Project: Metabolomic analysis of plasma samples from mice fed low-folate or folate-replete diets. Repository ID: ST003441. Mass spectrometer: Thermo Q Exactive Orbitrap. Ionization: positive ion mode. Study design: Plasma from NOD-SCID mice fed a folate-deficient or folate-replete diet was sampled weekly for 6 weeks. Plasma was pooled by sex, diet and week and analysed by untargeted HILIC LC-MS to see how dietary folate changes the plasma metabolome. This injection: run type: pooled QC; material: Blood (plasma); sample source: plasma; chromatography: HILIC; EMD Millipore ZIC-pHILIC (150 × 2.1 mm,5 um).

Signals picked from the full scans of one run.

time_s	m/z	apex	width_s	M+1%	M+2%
97	784.582	6.6e7	18	43	-
97	834.599	2.7e7	18	52	-
97	832.584	1.4e7	15	55	-
97	756.552	8.6e6	16	46	-
97	86.951	5.1e6	14	-	-
97	732.552	3.2e6	16	44	-
97	772.583	3.1e6	21	52	-
97	84.283	2.9e6	20	-	-
97	87.063	2.5e6	17	-	-
97	854.566	1.4e6	13	61	-
97	794.603	1.4e6	22	68	-
97	84.395	1.3e6	14	-	-
97	758.639	1.3e6	15	54	-
97	758.623	1.1e6	11	-	-
99	734.568	2.5e6	20	44	15
99	800.614	1.1e6	24	68	-
99	744.553	1.1e6	15	61	-
100	758.567	2.0e8	18	47	-
100	810.599	5.4e7	18	53	29
100	84.284	1.0e7	17	-	-
100	84.396	4.8e6	12	-	-
100	87.175	2.7e6	13	-	-
100	90.066	2.6e6	17	-	-
100	87.511	2.2e6	20	-	-
100	796.583	1.8e6	15	-	-
100	399.250	1.3e6	11	23	-
100	90.177	1.3e6	17	-	-
100	768.587	1.3e6	18	60	-
100	92.732	1.3e6	17	-	-
100	87.287	1.3e6	17	-	-
101	786.598	9.9e7	22	47	17
101	282.279	4.1e7	14	20	2
101	376.259	2.5e7	14	21	3
101	703.573	5.0e6	17	38	10
101	87.399	4.6e6	12	-	-
101	125.000	3.4e6	14	-	-
101	84.508	2.4e6	17	-	-
101	310.310	1.9e6	11	-	-
101	84.620	1.2e6	20	-	-
102	393.286	3.5e7	14	24	3
102	280.263	2.3e7	15	21	-
102	836.608	5.7e6	18	36	-
102	256.263	1.5e6	16	-	-
102	701.557	1.5e6	18	57	-
102	265.252	1.3e6	8	-	-
104	263.237	3.0e6	15	20	-
104	563.551	1.1e6	10	38	-
105	279.232	1.7e6	14	31	-
105	346.168	1.1e6	8	-	-
106	585.270	3.4e6	11	30	-
106	219.195	1.3e6	9	-	-
107	568.339	5.2e7	21	34	8
107	239.164	3.2e6	10	16	-
107	550.387	2.7e6	22	39	-
107	298.274	2.6e6	16	23	-
107	149.023	2.3e6	49	-	-
107	526.292	2.1e6	20	-	-
107	278.247	1.6e6	17	21	-
107	538.387	1.6e6	23	47	-
107	344.243	1.4e6	13	-	-
107	254.248	1.2e6	17	-	-
107	549.375	1.1e6	18	-	-
108	280.136	4.3e6	15	18	-
108	552.403	1.9e6	18	28	-
108	294.242	1.3e6	22	-	-
109	546.356	2.3e7	21	31	-
109	184.073	2.0e7	31	6	-
109	125.000	3.0e6	6	-	-
110	296.258	3.2e6	17	-	-
110	548.372	3.0e6	22	-	-
112	524.371	1.3e8	24	28	5
112	191.164	8.7e7	9	10	1
112	115.112	2.1e7	9	6	-
112	542.323	6.0e6	22	36	-
112	156.138	2.3e6	9	-	-
112	316.284	1.5e6	16	-	-
112	426.357	1.3e6	18	30	-
113	520.340	2.7e8	21	30	-
113	522.355	1.1e8	21	29	-
113	544.340	9.1e7	20	29	-
113	173.154	5.7e6	9	13	8
113	518.323	5.5e6	21	31	-
113	510.355	4.0e6	20	26	10
113	228.196	3.1e6	14	-	-
113	208.191	2.8e6	9	-	-
113	502.293	2.1e6	16	-	-
113	496.302	2.1e6	18	-	-
113	478.292	2.0e6	21	38	-
113	100.076	1.9e6	10	-	-
113	496.309	1.7e6	17	-	-
113	252.232	1.2e6	14	-	-
113	253.143	1.2e6	9	-	-
113	158.154	1.1e6	10	-	-
114	125.000	3.2e6	13	-	-
114	613.350	2.2e6	14	43	43
114	296.131	1.7e6	10	-	-
114	508.339	1.5e6	17	29	-
115	237.148	2.3e6	13	-	-
115	454.293	1.8e6	20	32	-
116	496.339	3.2e8	21	27	5
116	494.324	1.2e7	17	26	-
116	73.065	1.9e6	22	-	-
116	520.381	1.6e6	16	-	-
116	251.185	1.4e6	10	-	-
116	991.670	1.4e6	18	-	-
116	564.358	1.2e6	13	42	-
116	254.211	1.2e6	10	-	-
116	255.159	1.2e6	10	-	-
117	482.324	2.9e6	21	29	-
117	482.360	1.4e6	18	32	-
118	238.099	2.3e8	12	13	33
118	125.015	1.2e7	7	-	-
118	220.089	2.3e6	12	17	31
118	269.099	1.7e6	20	18	-
118	235.090	1.5e6	12	-	-
118	478.328	1.3e6	20	-	-
120	468.308	1.7e6	15	-	-
120	370.295	1.4e6	12	-	-
121	476.306	4.1e6	10	29	-
121	238.087	1.8e6	12	-	-
122	149.117	2.1e7	6	6	-
122	432.280	8.3e6	9	20	5
122	131.107	3.3e6	6	-	-
122	172.133	1.5e6	21	-	-
123	125.015	1.6e7	9	7	33
123	512.335	1.3e6	17	32	-
124	224.084	7.7e7	12	14	33
124	226.180	4.5e7	8	13	-
124	207.057	2.5e7	12	13	30
124	89.060	1.6e7	3	-	-
124	244.190	1.5e7	8	13	-
124	388.253	1.3e7	7	16	3
124	179.062	6.5e6	13	13	36
124	85.076	2.8e6	3	-	-
124	180.175	2.7e6	7	-	-
124	371.227	1.6e6	9	-	-
124	222.068	1.3e6	12	-	-
124	208.169	1.3e6	7	-	-
124	343.295	1.1e6	10	-	-
125	114.091	1.6e7	3	9	-
125	130.086	9.0e6	3	-	-
125	198.185	2.6e6	8	-	-
125	193.143	1.5e6	7	-	-
125	135.106	1.5e6	10	-	-
125	467.266	1.3e6	7	-	-
125	200.128	1.2e6	8	-	-
127	344.227	1.7e7	7	14	-
127	254.094	8.8e6	16	15	33
127	327.201	5.7e6	7	15	-
127	158.118	1.1e6	8	-	-
128	135.102	3.9e8	7	0	-
128	89.060	5.4e7	6	4	-
128	73.065	3.4e7	8	6	-
128	136.105	2.7e7	7	2	-
128	117.091	2.5e7	7	6	-
128	152.128	1.1e7	7	7	-
128	312.218	4.3e6	6	14	-
129	283.175	1.9e7	6	14	-
129	300.201	1.5e7	6	12	-
129	230.175	1.8e6	6	-	-
129	533.325	1.1e6	9	28	-
130	248.222	1.5e7	9	16	-
130	212.164	6.0e6	6	11	-
130	346.222	4.5e6	7	18	-
130	188.074	2.8e6	3	-	-
130	253.100	2.4e6	6	-	-
130	265.164	1.6e6	5	-	-
130	184.170	1.5e6	13	-	-
130	314.232	1.4e6	6	-	-
130	380.255	1.3e6	7	-	-
131	302.196	2.4e8	6	16	2
131	239.149	6.1e7	5	11	2
131	256.175	7.8e6	5	-	-
131	414.131	7.6e6	6	-	-
131	198.149	6.2e6	5	13	-
131	192.159	4.6e6	6	-	-
131	833.758	3.8e6	14	-	-
131	133.086	2.9e6	10	-	-
131	222.058	2.8e6	5	-	-
131	416.127	2.8e6	5	17	-
131	226.144	2.6e6	8	-	-
131	177.112	1.8e6	10	-	-
131	310.201	1.3e6	6	-	-
132	218.102	1.3e7	12	8	-
132	827.748	5.5e6	16	148	-
132	130.050	5.2e6	13	6	-
132	834.092	2.6e6	13	-	-
132	172.060	2.2e6	9	-	-
132	402.212	1.9e6	6	-	-
132	115.112	1.3e6	13	-	-
136	833.424	2.3e6	14	54	-
137	195.123	2.1e7	15	9	-
137	247.166	2.7e6	21	14	-
137	829.084	1.2e6	15	-	-
139	240.078	2.3e7	14	13	32
141	221.111	2.3e7	19	13	-
141	184.133	2.0e6	41	13	-
141	195.057	1.8e6	13	15	34
143	246.206	8.2e6	24	15	-
144	144.982	3.1e6	8	-	-
